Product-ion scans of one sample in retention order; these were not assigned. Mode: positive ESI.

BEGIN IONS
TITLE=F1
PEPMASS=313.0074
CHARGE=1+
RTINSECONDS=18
295.018 43
277.007 6
269.969 5
266.972 6
237.079 5
222.983 61
215.962 11
206.033 37
197.952 66
189.026 19
188.023 100
186.967 23
184.067 5
182.868 5
181.979 9
172.952 21
170.012 41
154.941 19
120.966 9
116.986 11
98.975 18
97.991 6
54.084 4
END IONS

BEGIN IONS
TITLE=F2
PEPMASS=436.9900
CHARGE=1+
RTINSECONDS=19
411.845 7
357.028 24
351.013 6
339.016 100
301.016 6
295.026 12
249.023 6
206.034 22
199.989 30
188.023 77
181.980 43
170.012 32
78.947 5
71.040 5
50.951 4
END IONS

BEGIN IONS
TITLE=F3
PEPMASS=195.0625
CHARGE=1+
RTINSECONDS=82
172.951 3
136.047 17
135.044 100
107.049 4
58.066 30
END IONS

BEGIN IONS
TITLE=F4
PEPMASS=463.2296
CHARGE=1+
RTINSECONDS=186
375.141 43
361.127 100
173.091 39
116.915 42
103.950 39
103.882 39
91.100 38
86.096 80
72.081 36
END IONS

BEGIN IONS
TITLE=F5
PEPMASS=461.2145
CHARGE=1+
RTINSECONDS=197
461.216 100
333.148 7
218.905 3
179.049 12
177.033 41
162.022 16
130.050 6
92.097 3
76.022 6
69.050 3
61.003 3
END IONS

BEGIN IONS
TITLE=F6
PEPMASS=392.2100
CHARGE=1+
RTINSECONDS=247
392.213 100
353.396 9
294.069 9
128.852 8
85.029 7
END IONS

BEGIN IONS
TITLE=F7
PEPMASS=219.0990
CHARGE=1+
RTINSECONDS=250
219.100 100
190.963 6
159.080 8
150.950 5
149.095 7
147.078 5
145.101 6
131.086 6
84.960 8
83.879 4
61.963 4
54.044 4
END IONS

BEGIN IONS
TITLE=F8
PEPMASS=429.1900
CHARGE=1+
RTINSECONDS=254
245.115 100
218.827 64
90.908 54
END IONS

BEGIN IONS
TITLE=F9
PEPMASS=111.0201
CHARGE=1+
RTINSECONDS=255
98.007 15
97.009 44
96.009 4
93.070 3
91.054 3
89.002 25
88.952 22
88.004 100
87.004 34
83.049 3
77.999 5
70.958 11
70.942 62
70.029 2
69.934 9
67.935 2
56.965 10
55.055 14
55.018 3
END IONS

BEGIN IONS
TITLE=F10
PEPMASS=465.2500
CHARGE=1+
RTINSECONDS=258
465.245 100
460.322 8
451.940 9
313.815 10
156.161 7
151.845 7
76.072 7
END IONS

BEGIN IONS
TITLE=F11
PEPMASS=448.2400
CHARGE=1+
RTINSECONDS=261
448.237 100
439.455 4
389.875 4
233.964 4
216.202 4
171.826 4
END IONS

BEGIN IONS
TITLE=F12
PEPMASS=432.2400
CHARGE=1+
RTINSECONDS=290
432.244 100
247.938 3
212.128 3
112.101 4
88.966 3
64.932 3
END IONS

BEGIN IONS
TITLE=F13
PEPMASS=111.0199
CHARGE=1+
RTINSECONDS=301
98.007 10
97.009 44
96.009 3
90.948 3
89.002 25
88.952 11
88.004 100
87.004 40
78.999 4
77.999 5
70.958 9
70.942 35
56.965 4
END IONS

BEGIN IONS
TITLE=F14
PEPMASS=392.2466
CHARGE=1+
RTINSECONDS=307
392.249 100
293.542 7
117.623 6
71.176 7
69.534 7
58.252 7
END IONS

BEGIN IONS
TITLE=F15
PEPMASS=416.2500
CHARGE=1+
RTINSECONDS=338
416.249 57
204.137 5
120.089 38
119.085 100
94.059 5
END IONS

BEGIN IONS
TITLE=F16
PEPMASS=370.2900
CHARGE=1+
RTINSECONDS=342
235.016 5
85.028 100
60.081 7
END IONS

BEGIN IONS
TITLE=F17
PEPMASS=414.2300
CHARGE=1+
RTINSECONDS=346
414.232 100
174.819 7
119.085 73
116.877 6
END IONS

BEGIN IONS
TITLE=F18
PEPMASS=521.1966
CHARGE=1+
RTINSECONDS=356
503.185 19
367.195 24
228.978 4
210.968 5
185.077 7
184.073 100
172.952 5
154.941 4
125.000 5
86.096 11
END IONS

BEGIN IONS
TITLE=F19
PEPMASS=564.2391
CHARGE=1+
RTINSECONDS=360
532.643 3
521.203 4
504.190 14
503.186 100
459.066 2
431.182 3
368.199 3
367.194 43
341.234 3
333.077 3
228.978 16
210.967 17
197.984 10
184.072 4
172.953 16
154.941 13
136.931 3
104.107 3
70.065 3
END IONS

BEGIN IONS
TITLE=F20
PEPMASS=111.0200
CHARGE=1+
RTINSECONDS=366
98.007 11
97.009 44
96.009 5
90.948 2
89.002 25
88.952 6
88.004 100
87.004 56
77.999 10
72.937 2
70.958 4
70.942 23
END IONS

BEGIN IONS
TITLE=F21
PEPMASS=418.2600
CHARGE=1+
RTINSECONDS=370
418.264 100
360.167 4
138.982 4
83.915 3
79.910 4
END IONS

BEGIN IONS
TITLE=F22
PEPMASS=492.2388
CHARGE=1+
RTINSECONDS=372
492.245 22
450.200 9
449.197 100
436.212 6
431.183 8
426.490 6
349.118 6
244.990 7
228.978 22
210.968 39
207.834 6
192.957 6
172.952 54
171.021 6
154.941 41
136.931 20
125.853 6
69.974 4
END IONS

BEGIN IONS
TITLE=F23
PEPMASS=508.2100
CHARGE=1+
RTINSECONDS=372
462.818 8
269.982 63
251.971 6
236.145 6
226.940 8
213.956 100
195.945 9
184.073 6
104.107 25
END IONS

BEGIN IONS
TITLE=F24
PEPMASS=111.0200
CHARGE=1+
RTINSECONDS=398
98.007 10
97.009 41
96.009 4
89.002 25
88.952 4
88.004 100
87.004 47
78.999 3
77.999 7
72.937 2
70.942 12
END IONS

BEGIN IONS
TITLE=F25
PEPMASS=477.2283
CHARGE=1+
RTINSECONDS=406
477.228 100
421.200 9
336.756 6
300.692 6
228.978 44
210.968 41
172.952 62
171.796 6
154.942 54
136.931 21
106.919 7
65.899 5
END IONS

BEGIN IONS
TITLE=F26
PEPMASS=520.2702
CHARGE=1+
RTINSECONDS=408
520.277 4
478.233 15
477.229 100
461.174 3
459.219 18
421.204 8
312.262 4
297.125 4
270.901 3
249.183 3
228.978 26
210.968 49
197.984 16
192.958 18
190.964 5
179.972 6
177.053 3
172.952 46
154.942 42
136.931 27
END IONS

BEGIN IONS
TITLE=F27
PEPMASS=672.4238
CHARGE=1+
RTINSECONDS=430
489.355 12
206.095 5
184.229 6
184.073 100
152.884 6
146.981 21
114.131 6
86.867 6
86.096 42
END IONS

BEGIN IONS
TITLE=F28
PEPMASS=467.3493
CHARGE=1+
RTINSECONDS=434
467.349 100
341.209 8
264.095 5
252.249 5
226.826 5
205.793 5
END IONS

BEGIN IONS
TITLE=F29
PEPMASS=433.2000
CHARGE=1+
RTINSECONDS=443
359.167 41
357.150 4
180.959 3
169.026 100
113.000 46
109.101 4
81.070 3
72.937 6
END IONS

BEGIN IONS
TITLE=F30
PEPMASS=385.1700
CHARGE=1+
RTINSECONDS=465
385.167 100
257.083 10
237.042 11
223.026 13
215.021 13
211.026 21
209.010 21
205.016 12
203.021 14
201.005 13
197.010 16
191.036 12
191.000 11
189.005 81
186.990 14
185.011 20
183.031 11
182.995 11
177.021 10
174.990 41
170.995 25
169.016 14
167.000 14
157.016 13
155.000 10
143.000 19
140.984 35
131.000 15
END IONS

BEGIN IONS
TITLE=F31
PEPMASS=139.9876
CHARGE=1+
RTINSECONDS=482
139.988 5
116.972 100
98.961 10
74.097 8
57.935 18
END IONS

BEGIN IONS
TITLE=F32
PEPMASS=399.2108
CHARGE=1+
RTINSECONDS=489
399.210 100
353.233 10
184.073 15
121.145 7
62.965 6
57.070 57
END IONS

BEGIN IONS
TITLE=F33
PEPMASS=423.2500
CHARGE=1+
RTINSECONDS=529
383.753 7
377.218 33
359.209 100
358.209 6
341.199 49
241.073 7
217.037 7
213.042 9
203.022 23
199.026 25
195.067 10
191.021 10
189.005 82
187.026 26
185.011 29
181.052 11
177.005 43
174.990 69
173.010 41
170.995 9
167.036 7
158.995 31
157.016 21
145.016 21
143.000 10
131.000 23
116.984 21
116.971 41
END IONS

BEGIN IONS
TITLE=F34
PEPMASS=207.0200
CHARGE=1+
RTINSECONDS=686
184.001 10
165.990 4
165.113 4
156.991 2
152.070 4
133.974 22
116.972 2
115.964 100
101.076 2
END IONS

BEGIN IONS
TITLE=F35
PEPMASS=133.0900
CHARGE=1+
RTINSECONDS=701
123.964 93
118.967 9
105.954 12
103.991 5
98.007 12
96.868 6
89.060 92
89.002 43
64.928 100
END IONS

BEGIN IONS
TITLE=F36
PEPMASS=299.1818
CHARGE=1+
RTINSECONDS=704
299.182 100
285.832 5
154.095 5
90.976 22
END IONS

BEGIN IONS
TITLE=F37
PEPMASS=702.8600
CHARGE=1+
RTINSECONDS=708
362.927 12
294.939 5
226.951 100
158.964 54
90.977 50
END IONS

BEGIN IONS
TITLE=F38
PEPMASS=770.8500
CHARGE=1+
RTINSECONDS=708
430.914 3
362.925 15
294.937 3
226.951 100
158.964 59
90.977 60
END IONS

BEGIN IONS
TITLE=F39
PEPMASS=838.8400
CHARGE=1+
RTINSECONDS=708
834.832 7
434.809 6
362.927 7
303.173 7
226.951 100
216.192 6
184.073 14
168.003 6
158.964 55
90.976 59
52.987 5
END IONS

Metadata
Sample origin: Mus musculus
Instrument: Q Exactive
Preparation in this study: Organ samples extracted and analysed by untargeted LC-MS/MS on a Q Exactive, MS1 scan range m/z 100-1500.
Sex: female
Title: ABX 3D Mouse Plates 22-28
